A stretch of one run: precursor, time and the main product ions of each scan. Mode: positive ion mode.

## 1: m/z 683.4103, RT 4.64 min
89.0545 2
133.0832 3
144.0733 1
146.0927 1
166.0873 1
177.1103 2
188.0995 2
199.1243 1
210.1139 1
221.1365 2
232.1301 1
247.2076 1
265.1642 1
291.2321 2
365.1366 2
366.1425 2
650.4020 1
672.4159 1
680.4041 3
680.9269 7
681.4351 4
683.4086 100

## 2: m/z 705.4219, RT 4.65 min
85.0980 2
124.0776 1
133.0818 3
147.0783 1
166.0859 1
177.1089 2
221.1369 2
232.1271 1
243.1576 1
265.1606 1
289.1834 1
291.2316 2
365.1362 12
366.1383 3
672.4255 1
672.9214 1
694.9375 1
702.4017 1
702.9438 11
703.4412 6
703.9124 1
705.4229 100

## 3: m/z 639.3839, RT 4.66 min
89.0535 2
117.0867 1
121.0615 1
131.0680 1
133.0813 3
144.0743 1
146.0903 1
165.0870 1
166.0852 1
177.1089 3
232.1241 1
243.1508 1
247.2044 2
254.1475 1
291.2296 1
339.1584 1
628.4009 1
628.8948 1
636.3739 3
636.9002 4
637.4053 4
639.3818 100

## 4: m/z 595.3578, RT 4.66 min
89.0546 2
121.0605 1
131.0671 1
133.0829 3
155.0974 1
165.0902 1
166.0915 1
177.1111 3
188.0979 1
199.1258 1
243.1513 1
247.2047 1
265.1628 1
291.2289 2
451.2353 1
521.2870 1
584.3665 1
584.8667 1
592.3492 2
592.8744 4
593.3785 3
595.3563 100

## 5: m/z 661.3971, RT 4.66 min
89.0549 2
117.0881 1
124.0777 1
133.0811 2
144.0744 2
149.0876 1
165.0871 1
166.0870 1
199.1249 2
221.1343 1
247.2063 1
291.2332 1
309.1924 1
335.2569 2
407.2021 2
628.3913 1
650.4059 2
658.3885 4
658.7214 1
658.9163 6
659.4171 6
661.3965 100

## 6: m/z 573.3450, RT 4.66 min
85.0965 1
89.0547 2
121.0610 1
133.0836 4
155.0955 2
166.0903 1
177.1104 3
178.1146 1
188.1008 1
199.1240 1
210.1176 1
221.1383 1
232.1337 1
247.2058 1
265.1627 1
291.2313 2
562.3552 2
570.3367 3
570.8622 2
571.0030 1
571.3465 3
573.3432 100

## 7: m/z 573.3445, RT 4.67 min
89.0547 2
121.0604 1
124.0759 1
131.0672 1
133.0817 4
165.0874 1
177.1106 3
188.0989 1
199.1250 1
209.1152 1
221.1381 2
247.2043 1
265.1615 1
291.2292 1
499.7850 1
562.3557 1
570.3316 3
570.8625 4
571.0033 1
571.3423 3
571.3658 4
573.3432 100

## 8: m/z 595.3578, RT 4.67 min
87.0383 1
89.0543 1
133.0813 2
155.0971 1
165.0862 1
166.0891 1
177.1093 2
188.1036 1
199.1205 1
210.1184 1
221.1346 2
239.1468 1
247.2034 1
276.1516 1
291.2242 1
302.1588 1
584.3597 2
584.8696 1
592.3544 2
592.8817 3
593.3724 3
595.3571 100

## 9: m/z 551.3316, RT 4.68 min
89.0551 2
121.0599 2
133.0830 3
155.0944 1
177.1107 3
188.0967 1
210.1131 1
221.1347 1
232.1305 1
247.2057 1
265.1656 1
291.2298 2
292.2369 1
333.2209 1
407.2097 1
540.3392 1
540.8494 1
548.3257 2
548.3655 1
548.8502 2
549.3540 2
551.3293 100

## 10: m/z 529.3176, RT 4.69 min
85.0959 2
89.0541 2
107.0658 1
121.0567 1
133.0831 5
144.0749 1
155.0944 2
177.1097 1
199.1198 1
221.1371 2
291.2339 1
309.1792 1
407.2063 1
466.2415 1
523.2596 1
526.3075 2
526.6387 3
526.8041 2
526.8344 2
526.9694 2
527.3274 4
529.3184 100

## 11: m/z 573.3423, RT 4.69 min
89.0557 2
102.0633 2
121.0613 1
133.0821 1
155.0961 2
166.0890 3
199.1222 2
254.1384 1
261.1327 1
276.1556 1
289.1871 2
355.2304 1
562.3558 1
562.8526 2
570.3316 4
570.6730 6
570.8635 3
571.0029 6
571.3459 4
571.4066 2
571.6775 1
573.3433 100

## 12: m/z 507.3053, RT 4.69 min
85.0957 2
127.1445 2
133.0837 3
144.0754 2
146.0997 1
147.0781 1
155.0958 2
177.1088 1
221.1396 1
265.1727 1
291.2275 1
339.3003 2
444.2612 1
463.2644 1
496.3119 2
496.8156 1
504.2981 2
504.3585 1
504.7944 2
505.2927 3
505.3523 3
507.3031 100

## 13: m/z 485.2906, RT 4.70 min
80.0483 1
85.0960 3
105.0575 1
113.0570 1
121.0615 2
127.1447 1
133.0816 4
144.0869 1
146.0890 3
155.0961 2
177.1099 1
210.1050 1
295.1454 1
371.1697 2
401.1741 2
411.2370 2
451.2300 1
475.7949 1
482.2776 3
482.7753 2
483.3255 2
485.2915 100

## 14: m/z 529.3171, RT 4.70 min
102.0637 2
133.0821 5
166.0903 1
177.1107 2
210.1161 3
221.1352 2
226.1137 1
291.2271 2
292.1198 2
341.2974 2
407.2039 2
416.2901 2
455.2610 2
507.2720 3
526.3119 3
526.3478 2
526.6432 5
526.8120 3
526.9767 4
527.3108 6
527.6169 3
529.3180 100

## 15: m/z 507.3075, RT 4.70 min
89.0533 3
121.0608 1
124.0767 2
127.1444 1
133.0824 5
165.0888 2
177.1076 2
199.1272 1
292.2305 2
339.2938 6
433.7496 2
440.1490 1
441.1143 1
451.2196 2
475.2745 1
504.2927 1
504.3613 2
504.7938 2
504.8235 2
505.3235 3
505.3725 1
507.3031 100

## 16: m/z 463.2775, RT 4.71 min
85.0970 4
102.0661 2
111.0711 3
124.0742 2
127.1452 2
133.0812 3
177.1129 4
290.6846 2
295.1786 2
363.7202 2
368.3801 2
376.2419 2
417.1333 3
435.1425 2
440.1491 2
458.1594 2
460.2655 2
460.8547 2
461.2000 2
461.2595 2
461.2880 4
463.2786 100

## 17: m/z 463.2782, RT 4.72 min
85.0941 5
105.0573 3
121.0636 4
121.0976 4
148.1154 2
191.1009 3
209.1098 3
292.1555 3
319.2249 2
331.1732 2
369.1042 4
373.2105 3
389.2496 3
425.1031 3
432.0783 2
435.1464 3
440.1532 4
445.3386 2
447.3369 2
461.2919 3
461.3908 3
463.2766 100

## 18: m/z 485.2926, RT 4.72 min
85.0954 4
89.0561 4
102.0639 3
121.0557 2
133.0804 4
146.0925 4
177.1153 3
254.1432 6
255.2074 2
323.2119 3
342.3047 3
343.2388 3
401.1752 4
417.1780 3
429.1826 2
456.0686 3
482.2741 2
482.2997 2
482.9576 3
483.2854 3
483.3094 4
485.2912 100

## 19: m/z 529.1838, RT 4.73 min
95.0430 3
100.1176 5
133.0813 3
148.0354 4
199.1372 4
219.0591 4
234.0778 3
246.9217 4
321.2110 3
323.2820 3
333.1552 3
345.2534 5
439.2570 4
463.7598 5
466.8020 4
509.8160 4
526.3166 10
526.6384 32
526.8002 7
526.9749 21
527.3141 27
529.1821 100

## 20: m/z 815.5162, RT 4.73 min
95.0796 1
169.0453 1
175.0967 2
177.1236 1
181.1251 2
305.1921 1
321.1216 1
339.1941 2
352.7859 2
366.1294 1
385.1864 2
403.0551 1
554.4365 1
663.2455 1
751.5267 1
789.4877 1
811.1970 1
811.4814 1
812.9597 1
813.3190 1
813.6071 2
815.5122 100

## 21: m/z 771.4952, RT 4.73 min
99.1136 2
133.0813 2
166.1022 2
222.1373 2
301.0672 1
337.0919 2
374.3060 1
389.2578 1
440.2771 2
463.2536 1
492.3163 1
528.8069 2
571.7011 2
623.4022 1
731.7411 2
734.4308 4
767.4579 1
768.5479 2
769.3663 3
769.5345 2
769.9926 1
771.4848 100

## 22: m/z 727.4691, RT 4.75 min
89.0410 1
97.0965 1
133.0888 2
134.0780 1
134.9626 1
297.2388 1
319.2309 1
348.1489 2
375.2167 1
406.6626 2
419.2211 1
446.1172 1
483.2394 2
517.9290 1
641.3592 3
690.4155 2
691.4092 1
723.9623 1
724.7377 1
725.0044 1
725.9572 2
727.4591 100

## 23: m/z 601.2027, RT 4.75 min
85.0972 6
89.0566 8
159.1133 4
177.1070 4
207.7853 3
221.1461 5
233.0762 3
255.0860 3
293.1761 3
317.1596 3
341.3040 11
349.2555 4
381.0937 9
383.1004 3
402.2112 3
503.2441 3
510.9962 3
532.8031 4
581.3526 4
598.0239 4
599.4194 4
601.2038 100

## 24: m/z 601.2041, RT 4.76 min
85.1009 2
89.0540 3
102.0627 2
133.0831 2
149.0586 2
177.0010 2
177.1046 5
179.1205 2
233.0785 5
261.1058 2
319.2239 2
341.3038 11
381.0935 14
419.2034 2
479.1641 3
515.2513 2
519.2591 2
572.7282 2
581.8318 2
598.3867 2
599.5038 2
601.2034 100

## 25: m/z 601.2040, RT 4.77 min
139.1081 1
177.1105 1
221.1376 1
233.0782 3
234.0861 2
248.8516 1
283.2643 6
341.3062 5
381.0995 5
382.0952 4
429.3366 1
431.2660 1
479.1626 3
480.1659 1
482.3519 1
532.8204 1
537.8069 1
583.3183 1
583.4443 1
599.3560 1
599.4177 1
601.2039 100

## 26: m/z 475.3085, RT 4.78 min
80.0489 3
113.1303 2
133.0817 4
153.0866 2
165.0914 2
177.1192 3
210.1163 2
231.1204 4
321.1684 2
323.7354 3
325.1755 2
355.1537 2
355.2063 2
378.2841 2
390.0924 2
415.3811 3
432.7529 2
445.4465 3
472.1867 3
472.2992 3
473.3453 39
475.3040 100

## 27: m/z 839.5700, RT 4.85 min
133.0796 1
177.1136 1
654.8710 1
835.5638 1
835.6263 1
836.5060 1
836.6214 1
837.5148 1
837.5675 2
839.5712 100

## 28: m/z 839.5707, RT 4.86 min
117.0833 1
419.1040 1
584.2835 1
639.8775 1
819.5930 1
835.5839 1
835.6379 1
836.6132 1
837.5552 2
839.5694 100

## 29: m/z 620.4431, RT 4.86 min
245.9371 2
247.9335 3
287.9458 2
291.9391 3
311.9457 3
351.9586 2
393.9692 3
411.9873 2
413.9789 5
414.9690 2
415.9684 2
455.9871 2
475.9922 4
477.9859 7
540.0066 15
541.0090 2
558.0164 5
617.4182 3
618.4219 3
620.4424 100

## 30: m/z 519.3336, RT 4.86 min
89.0548 5
117.0879 1
133.0822 4
144.0715 2
177.1098 2
188.1036 2
232.1321 1
254.1409 1
385.1739 1
417.2271 1
472.1801 1
473.1396 1
486.3233 2
486.8132 1
508.3389 1
516.2819 1
516.3258 2
516.3743 1
516.8263 1
517.2909 8
517.3739 6
519.3329 100

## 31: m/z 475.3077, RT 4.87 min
85.0967 1
89.0560 2
90.0591 1
124.0775 1
133.0831 3
155.0932 1
166.0887 1
177.1102 3
199.1208 1
254.1396 1
373.2118 1
449.1642 1
454.1702 1
464.3074 1
470.1874 1
472.1806 1
472.2895 1
472.7961 2
473.3477 1
473.3823 1
473.8063 1
475.3075 100

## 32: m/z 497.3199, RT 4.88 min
86.0981 1
89.0526 2
98.9819 1
124.0787 1
133.0816 2
155.0067 5
155.0962 1
173.0167 2
177.1040 1
183.2073 1
210.1169 2
221.1363 1
229.0477 4
247.0535 1
395.2246 3
421.2786 1
486.3359 1
487.3383 1
494.3150 1
494.8376 1
495.3082 1
497.3198 100

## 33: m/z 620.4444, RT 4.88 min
245.9328 2
247.9282 2
269.9418 2
290.9254 1
321.2391 26
322.2462 5
331.9540 3
393.9696 3
455.9865 2
477.9903 5
540.0056 11
558.0139 3
617.4280 3
620.4439 100

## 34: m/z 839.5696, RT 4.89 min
385.1785 1
539.2582 1
835.6235 1
836.6301 1
839.5695 100

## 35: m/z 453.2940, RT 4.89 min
85.0951 2
89.0553 4
90.0596 1
99.1120 1
124.0767 1
128.1504 1
133.0817 4
134.0903 1
155.1001 1
166.0891 1
177.1095 3
188.1025 1
197.1023 1
199.1201 1
221.1315 1
265.1747 1
351.1964 1
442.3095 1
450.2903 1
450.7871 2
451.2868 1
453.2931 100

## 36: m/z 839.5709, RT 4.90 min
835.6187 1
836.6235 1
839.5703 100

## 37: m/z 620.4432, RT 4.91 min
321.2403 5
331.9555 2
475.9961 2
477.9903 3
540.0059 6
558.0183 3
617.4146 2
620.4429 100

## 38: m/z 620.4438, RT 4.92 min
477.9908 2
540.0095 4
620.4431 100

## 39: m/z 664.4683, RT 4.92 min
663.4659 100
664.4703 36

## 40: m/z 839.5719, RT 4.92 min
707.4951 1
751.5156 1
752.8940 1
835.6141 1
836.5212 1
836.6370 1
837.4973 1
839.5696 100

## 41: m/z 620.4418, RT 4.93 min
477.9866 2
540.0095 5
558.0183 2
620.4431 100

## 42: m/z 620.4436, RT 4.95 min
540.0068 3
620.4429 100

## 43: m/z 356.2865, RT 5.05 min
81.0638 5
95.0812 7
107.0818 5
109.0989 4
123.1115 12
125.0920 4
133.0979 5
135.1136 6
137.1336 6
141.1263 4
149.1298 8
151.1438 4
161.1292 11
165.1629 9
179.1764 5
245.2244 41
246.2263 7
263.2367 84
264.2395 13
337.2745 38
338.2752 7
356.2857 100

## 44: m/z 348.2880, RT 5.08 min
85.0988 9
97.0950 5
145.0107 5
151.0957 24
152.1020 6
191.0982 6
205.0100 6
223.2074 8
231.1886 8
280.3121 7
303.1970 5
333.2965 7
346.1656 6
348.2882 100

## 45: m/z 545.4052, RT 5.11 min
239.0786 1
265.9831 1
285.1335 1
311.1091 1
315.0841 1
336.8026 1
337.1017 2
337.2600 1
347.1183 1
375.2563 1
411.1272 1
469.1465 1
485.3770 1
489.3493 1
505.3246 1
520.2653 1
521.2026 1
530.4441 1
542.4977 1
543.3853 6
543.4312 2
545.4011 100

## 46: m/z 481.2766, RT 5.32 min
95.0817 5
177.1072 5
199.0939 5
230.1463 5
245.1543 6
247.1415 5
317.1777 5
339.3012 5
351.2666 4
399.3602 5
409.3264 5
425.3469 6
443.3188 4
443.3508 10
444.3498 5
461.3650 16
465.2447 5
466.3873 7
479.2714 8
479.3134 7
479.3498 9
481.2763 100

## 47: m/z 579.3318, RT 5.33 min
180.9854 48
216.9797 10
219.0078 13
234.9944 20
237.0516 41
238.0538 11
244.9813 11
262.9956 100
263.9967 36
275.0693 11
281.0029 11
293.1153 20
319.0561 68
320.0617 11
347.1183 9
449.1977 94
450.1993 20
505.2570 43
505.3005 10
523.2666 39
576.4207 14
579.3347 61

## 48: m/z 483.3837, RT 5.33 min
85.0615 4
89.0535 4
122.0311 4
125.0542 3
128.0714 2
135.0885 3
147.0428 4
175.1542 3
291.1500 4
316.1789 3
330.3006 3
365.1389 3
373.1818 4
398.2990 3
417.3257 3
425.3353 3
431.0850 3
480.2755 4
481.2792 21
481.3181 12
481.3715 12
483.3804 100

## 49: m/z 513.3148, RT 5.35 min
150.0626 7
155.1093 7
195.1372 7
211.1157 7
343.2359 9
343.9565 11
370.3662 8
397.2839 7
399.1446 8
421.3427 8
445.3565 10
455.3506 6
471.9038 9
477.1924 8
479.3294 8
484.8006 7
488.9944 6
494.3966 7
496.4155 7
510.3452 9
511.3333 19
513.3201 100

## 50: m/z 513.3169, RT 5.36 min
97.0601 6
142.0249 8
163.1205 7
177.1252 8
211.1707 10
247.7881 9
253.0948 7
374.9652 8
380.2475 7
381.2857 12
384.1501 10
416.2581 8
439.2858 8
449.9987 7
475.3182 7
495.2326 9
497.3940 7
502.2522 8
510.2366 7
510.8281 8
511.3271 18
513.3218 100

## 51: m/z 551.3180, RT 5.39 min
101.0520 7
131.0664 8
165.1196 4
199.1283 5
241.1563 5
249.1780 6
254.1366 3
261.0994 3
337.0969 4
338.1193 5
340.9757 4
419.2081 5
449.2587 3
477.2507 18
486.2654 4
493.3151 4
526.1040 3
535.3171 3
548.6168 7
549.3076 7
549.3541 12
551.3185 100

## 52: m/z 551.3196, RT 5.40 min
81.0544 2
89.0549 2
118.9780 3
131.0674 4
195.1232 2
215.1327 3
242.8479 2
270.1484 3
313.8258 2
332.9982 2
333.1771 2
409.1099 2
409.2806 2
456.3610 3
477.2403 5
491.4371 2
508.1003 2
508.2834 3
511.0324 2
549.2975 6
549.3744 4
551.3185 100

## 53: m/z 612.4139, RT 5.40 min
135.1087 6
197.1316 6
255.2338 7
280.2315 8
282.2704 6
302.7073 7
371.2584 7
376.2528 6
393.3569 17
394.3485 6
411.3679 7
417.2381 8
456.8244 6
563.3786 6
593.4834 7
609.3295 7
609.4033 10
609.4564 11
609.8407 15
610.0312 7
610.3142 9
612.4149 100

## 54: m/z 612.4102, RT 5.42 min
101.0545 4
109.0680 5
177.1218 3
205.1216 4
273.1474 4
273.1917 4
279.2283 7
284.2687 4
297.2423 4
308.8790 3
411.3679 5
419.3434 4
454.2841 4
507.3618 4
528.1456 3
595.2720 4
609.3406 8
609.4034 6
610.2636 3
610.3477 4
610.4399 5
612.4159 100

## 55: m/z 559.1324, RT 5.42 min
138.9020 3
143.0809 3
171.0933 3
193.1155 3
207.1046 5
283.0470 3
283.1772 3
299.0862 4
301.0613 3
338.1197 3
339.2075 3
358.0673 3
373.0997 10
374.0932 3
516.2836 2
519.9877 2
525.0448 3
554.3510 3
556.3229 3
556.8432 3
557.3766 6
559.1316 100

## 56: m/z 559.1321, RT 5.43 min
111.1123 2
223.0612 8
225.0528 3
225.1727 2
267.1515 2
281.0593 3
286.0074 3
314.9758 2
357.0721 3
358.0590 2
372.1027 2
373.0894 4
374.0995 2
415.2442 2
419.2712 2
425.2077 2
430.3328 2
500.2673 2
500.3781 2
557.3531 6
557.4456 2
559.1290 100

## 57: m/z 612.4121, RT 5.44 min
99.0742 7
101.0656 6
151.1126 6
186.1176 9
191.0733 7
258.1562 9
283.2612 9
319.1837 9
339.3063 8
372.1989 7
411.2917 6
455.3525 6
501.0708 9
535.2466 9
549.1618 7
565.3005 8
565.9246 9
569.3265 6
609.4004 6
610.4186 7
610.4614 7
612.4113 100

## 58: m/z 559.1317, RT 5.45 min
81.0222 4
81.0407 5
124.0467 3
199.0712 5
207.1364 4
223.0992 5
228.1714 5
281.0502 4
299.0717 5
302.8103 4
337.2427 4
356.0642 3
357.0669 6
373.0994 8
498.3598 3
503.3264 5
555.8762 4
556.3114 6
556.4251 3
557.3429 5
557.3960 7
559.1300 100

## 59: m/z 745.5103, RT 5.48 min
207.0976 5
227.0504 4
271.1597 4
357.2029 3
358.2996 5
377.2693 4
381.2861 4
400.3389 3
415.2717 6
428.9958 3
435.2111 3
448.3616 4
463.2895 4
498.4699 4
499.4019 4
580.1898 4
592.9687 4
731.4921 4
742.4662 6
742.5496 10
743.5112 9
745.5018 100

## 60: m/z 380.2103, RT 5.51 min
147.0175 10
155.0013 8
176.9833 12
185.0215 14
189.0039 21
195.0698 11
199.0258 24
201.0148 8
203.0220 15
225.0952 9
239.1784 7
241.0728 11
245.0658 8
267.0852 10
337.1665 30
339.1820 40
340.1868 14
341.1810 18
355.1971 14
356.1942 11
357.1920 100
358.1944 11

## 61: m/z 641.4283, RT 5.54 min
95.0854 6
121.0613 5
157.1259 4
175.1326 4
194.1201 4
204.1501 4
210.0805 4
277.1077 6
353.2990 4
384.2908 5
409.3800 4
426.3286 4
442.9297 5
503.2988 7
611.4324 4
638.3148 5
638.4562 4
638.6426 6
638.9331 4
639.4383 13
639.9208 5
641.4334 100

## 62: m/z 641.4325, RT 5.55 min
117.0868 9
132.0624 5
134.0836 5
159.1378 5
162.9030 7
171.0131 5
206.1376 6
287.1852 6
291.2239 4
338.2248 5
361.1597 5
367.2126 4
389.2554 5
389.2860 5
409.1147 5
487.3577 4
504.2368 5
611.7805 5
638.4867 7
639.4357 8
639.8936 5
641.4388 100

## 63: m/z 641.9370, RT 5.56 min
126.0987 8
131.0643 7
147.0788 6
153.1698 9
173.0117 5
173.1159 8
215.1596 7
233.1780 5
259.0854 5
262.1494 7
271.0057 8
319.1926 5
458.2162 5
464.2518 8
503.3125 9
535.2925 6
601.5233 7
625.0740 6
639.4127 7
640.2792 9
640.4281 24
641.9404 100

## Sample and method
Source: Homo sapiens
Acquired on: maXis
Study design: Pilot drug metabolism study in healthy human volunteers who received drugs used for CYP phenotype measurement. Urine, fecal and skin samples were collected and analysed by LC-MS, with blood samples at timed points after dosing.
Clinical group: healthy
Material: feces
Data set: DrugMetabolism
Tags: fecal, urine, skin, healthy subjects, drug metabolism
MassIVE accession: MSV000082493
